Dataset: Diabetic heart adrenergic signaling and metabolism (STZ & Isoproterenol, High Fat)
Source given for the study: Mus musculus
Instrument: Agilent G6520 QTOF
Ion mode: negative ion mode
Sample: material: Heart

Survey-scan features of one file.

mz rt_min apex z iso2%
339.036 17.99 1.5e3 - -
333.171 17.99 7.0e2 - -
250.981 18.03 1.1e3 - -
361.189 18.03 7.8e2 - -
146.031 18.03 7.0e2 - -
502.266 18.03 6.9e2 - -
444.243 18.04 1.5e3 - -
274.881 18.04 1.3e3 - -
464.274 18.04 8.1e2 - -
364.240 18.06 1.3e3 - -
459.306 18.06 1.2e3 1 -
307.143 18.06 7.3e2 - -
260.920 18.06 6.8e2 - -
219.847 18.06 6.8e2 - -
263.008 18.08 1.2e3 - -
485.271 18.08 7.9e2 - -
259.923 18.08 7.8e2 - -
321.189 18.08 7.6e2 - -
486.253 18.08 7.1e2 - -
515.287 18.09 1.4e3 - -
477.267 18.09 1.1e3 - -
529.292 18.11 8.4e2 - -
477.331 18.11 8.0e2 - -
375.181 18.11 7.6e2 - -
582.363 18.11 7.1e2 - -
471.268 18.13 7.3e2 - -
318.262 18.13 7.0e2 - -
196.995 18.14 7.2e2 - -
459.300 18.16 9.9e2 - -
475.299 18.16 8.8e2 - -
160.844 18.16 8.6e2 - -
326.025 18.19 9.7e2 - -
276.054 18.19 9.1e2 - -
255.234 18.19 8.3e2 - -
531.297 18.19 7.9e2 - -
637.341 18.19 7.6e2 - -
418.238 18.21 9.6e2 - -
361.184 18.21 8.0e2 - -
176.900 18.21 7.6e2 - -
473.278 18.23 1.5e3 - -
275.109 18.23 1.0e3 - -
341.033 18.23 7.1e2 - -
257.927 18.24 1.4e3 - -
174.063 18.24 7.3e2 - -
248.976 18.24 6.9e2 - -
215.914 18.26 7.4e2 - -
499.277 18.26 7.2e2 - -
260.919 18.26 7.2e2 - -
532.317 18.28 8.5e2 - -
504.305 18.29 1.3e3 - -
673.360 18.29 9.4e2 - -
328.961 18.29 7.3e2 - -
263.005 18.31 1.3e3 - -
263.114 18.31 1.2e3 - -
347.212 18.31 8.7e2 - -
432.265 18.31 7.9e2 - -
396.866 18.33 1.3e3 1 -
275.111 18.33 1.1e3 - -
499.286 18.33 7.7e2 - -
506.302 18.33 7.2e2 - -
448.268 18.34 8.2e2 - -
491.266 18.36 1.4e3 - -
321.196 18.36 7.5e2 - -
431.277 18.36 7.1e2 - -
272.887 18.38 1.5e3 - -
406.247 18.38 7.5e2 - -
249.039 18.39 1.3e3 - -
270.902 18.39 9.3e2 - -
448.276 18.39 7.7e2 - -
352.859 18.41 9.8e2 - -
403.002 18.41 8.9e2 - -
278.153 18.41 8.5e2 - -
329.095 18.41 7.7e2 - -
276.050 18.41 7.2e2 - -
440.875 18.41 7.1e2 - -
473.276 18.43 1.3e3 - -
311.906 18.43 1.1e3 - -
958.230 18.43 8.8e2 - -
418.232 18.43 8.4e2 - -
215.915 18.43 7.1e2 - -
515.293 18.44 1.1e3 - -
233.102 18.44 1.1e3 - -
253.017 18.44 8.9e2 - -
465.258 18.44 8.0e2 - -
211.933 18.44 7.5e2 - -
272.885 18.46 1.4e3 - -
293.893 18.46 1.3e3 - -
582.368 18.46 7.6e2 - -
531.305 18.46 7.4e2 - -
370.870 18.48 1.2e3 - -
459.306 18.48 1.1e3 - -
505.282 18.48 1.1e3 - -
490.286 18.48 8.9e2 - -
230.918 18.48 7.1e2 - -
415.282 18.48 6.8e2 - -
477.269 18.49 1.1e3 - -
432.269 18.49 9.0e2 - -
176.898 18.49 8.5e2 - -
671.338 18.49 7.6e2 - -
162.839 18.49 6.9e2 - -
257.928 18.51 1.3e3 - -
297.826 18.51 1.0e3 - -
138.940 18.51 9.1e2 - -
346.881 18.51 8.8e2 - -
219.088 18.51 8.3e2 - -
195.908 18.51 7.7e2 - -
205.073 18.53 1.4e3 - -
465.253 18.53 8.4e2 - -
338.898 18.53 7.0e2 - -
502.263 18.53 6.8e2 - -
347.096 18.54 1.1e3 - -
532.310 18.54 6.8e2 - -
263.008 18.56 1.2e3 - -
211.080 18.56 9.7e2 - -
491.272 18.56 9.6e2 - -
111.008 18.56 7.4e2 - -
146.029 18.56 7.2e2 - -
174.057 18.57 1.1e3 - -
603.962 18.57 8.3e2 - -
318.147 18.57 7.6e2 - -
203.085 18.57 7.6e2 - -
141.016 18.57 7.6e2 - -
235.923 18.57 7.3e2 - -
173.043 18.59 1.2e3 - -
290.910 18.59 1.2e3 - -
120.038 18.59 7.9e2 - -
294.891 18.61 1.2e3 - -
191.058 18.61 1.1e3 - -
161.047 18.61 9.7e2 - -
325.166 18.61 7.6e2 - -
299.823 18.62 8.2e2 - -
448.271 18.62 8.0e2 - -
419.268 18.62 7.9e2 - -
155.948 18.64 1.3e3 - -
189.077 18.64 1.1e3 - -
505.276 18.64 9.7e2 - -
388.136 18.64 9.6e2 - -
517.286 18.64 8.7e2 - -
335.905 18.64 8.1e2 - -
396.871 18.66 1.1e3 - -
145.053 18.66 1.1e3 - -
235.927 18.66 9.9e2 - -
259.922 18.66 9.1e2 - -
314.904 18.66 7.2e2 - -
274.884 18.67 1.5e3 - -
147.031 18.67 1.3e3 - -
530.326 18.67 1.1e3 - -
159.068 18.67 6.9e2 - -
318.263 18.67 6.8e2 - -
477.275 18.69 1.1e3 - -
257.929 18.69 1.1e3 - -
116.029 18.69 1.1e3 - -
152.990 18.69 8.4e2 - -
255.825 18.69 7.2e2 - -
188.939 18.69 6.9e2 - -
116.963 18.71 1.1e3 - -
505.292 18.71 9.8e2 - -
309.105 18.71 7.5e2 - -
532.316 18.71 7.3e2 - -
432.275 18.72 9.2e2 - -
365.231 18.72 7.9e2 - -
711.943 18.72 7.8e2 - -
517.295 18.72 7.1e2 - -
473.290 18.76 1.2e3 - -
958.240 18.76 8.7e2 - -
118.033 18.77 1.3e3 - -
581.378 18.77 1.2e3 - -
450.327 18.79 1.4e3 - -
423.287 18.79 1.3e3 - -
462.286 18.81 1.5e3 - -
542.078 18.81 1.3e3 - -
275.116 18.81 9.4e2 - -
418.244 18.81 8.7e2 - -
392.957 18.82 1.5e3 1 -
318.992 18.82 1.4e3 - -
364.254 18.82 1.1e3 - -
155.960 18.82 8.8e2 - -
59.024 18.82 8.8e2 - -
490.302 18.82 8.8e2 - -
691.983 18.82 7.7e2 - -
240.018 18.82 7.7e2 - -
93.046 18.82 7.0e2 - -
367.101 18.82 6.9e2 - -
734.127 18.84 1.1e3 - -
475.307 18.84 7.9e2 - -
477.284 18.86 1.2e3 - -
635.359 18.86 1.1e3 - -
459.319 18.86 9.3e2 - -
263.019 18.86 9.0e2 - -
259.935 18.86 8.7e2 - -
464.282 18.86 7.7e2 - -
673.367 18.87 9.1e2 - -
529.300 18.87 6.8e2 - -
404.235 18.91 7.7e2 - -
617.355 18.91 7.3e2 - -
462.279 18.92 1.3e3 - -
491.274 18.92 1.1e3 - -
714.131 18.92 9.3e2 - -
517.288 18.92 7.0e2 - -
513.300 18.92 6.9e2 - -
